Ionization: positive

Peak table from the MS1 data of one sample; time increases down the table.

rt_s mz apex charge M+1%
927 258.916 1.2e1 - -
927 512.523 2.4e1 - -
927 102.130 1.3e1 - -
927 509.504 9.1e0 - -
928 142.993 2.7e1 - -
928 632.613 2.6e1 - -
928 589.567 1.8e1 - -
928 928.242 1.5e1 - -
928 649.653 1.1e1 - -
928 101.014 3.1e1 - -
928 534.508 2.6e1 - -
928 604.584 2.3e1 - -
928 302.903 1.5e1 - -
928 927.221 1.4e1 - -
928 535.498 1.3e1 - -
928 716.215 1.0e1 - -
928 629.622 9.1e0 - -
928 112.142 5.1e0 - -
929 608.617 2.7e1 - -
929 600.576 1.8e1 - -
929 549.522 1.5e1 - -
929 102.126 1.4e1 - -
929 124.970 1.2e1 - -
929 224.995 1.2e1 - -
930 576.559 3.1e1 - -
930 141.959 2.5e1 - -
930 117.965 1.8e1 - -
930 217.108 1.1e1 - -
930 542.558 1.0e1 - -
930 101.969 9.1e0 - -
930 207.029 5.1e0 - -
930 140.963 1.8e1 - -
930 658.642 1.6e1 - -
930 149.029 1.2e1 - -
930 105.958 9.1e0 - -
930 391.285 7.1e0 - -
930 113.522 7.1e0 - -
931 596.602 3.0e1 - -
931 579.575 2.3e1 - -
931 102.508 1.0e1 - -
931 623.626 1.9e1 - -
931 520.488 1.8e1 - -
931 182.195 1.3e1 - -
931 609.608 1.2e1 - -
932 562.534 2.0e1 - -
932 515.536 5.1e0 - -
932 594.601 3.1e1 - -
932 101.011 3.0e1 - -
932 510.515 2.7e1 - -
932 546.509 2.1e1 - -
932 482.490 1.9e1 - -
932 494.468 1.6e1 - -
932 593.591 1.5e1 - -
932 587.526 8.1e0 - -
933 146.985 3.6e1 - -
933 588.551 2.5e1 - -
933 658.625 1.8e1 - -
933 591.565 1.7e1 - -
933 637.648 1.6e1 - -
933 167.991 1.5e1 - -
933 100.961 1.2e1 - -
933 552.546 3.4e1 - -
933 165.994 3.3e1 - -
933 508.496 2.6e1 - -
933 646.634 2.4e1 - -
933 624.623 2.1e1 - -
933 603.574 1.6e1 - -
933 678.703 1.5e1 - -
933 468.454 7.6e0 - -
934 634.617 2.9e1 - -
934 609.627 1.5e1 - -
934 640.617 1.5e1 - -
934 100.075 4.1e0 - -
934 715.213 2.1e1 - -
934 633.620 1.8e1 - -
934 136.026 1.0e1 - -
935 101.509 3.0e1 - -
935 113.968 1.2e1 - -
935 544.489 1.2e1 - -
935 511.535 1.1e1 - -
935 651.677 1.1e1 - -
935 648.636 2.4e1 - -
935 551.536 2.1e1 - -
935 674.650 2.0e1 - -
935 509.507 1.6e1 - -
935 612.663 1.2e1 - -
936 582.609 2.8e1 - -
936 608.624 2.7e1 - -
936 137.969 1.6e1 - -
936 183.963 1.2e1 - -
936 521.479 9.1e0 - -
936 561.522 8.1e0 - -
936 599.535 8.1e0 - -
936 602.567 2.9e1 - -
936 256.919 1.7e1 - -
936 663.661 1.4e1 - -
936 678.694 1.4e1 - -
936 105.954 1.0e1 - -
937 664.682 2.1e1 - -
937 102.130 1.7e1 - -
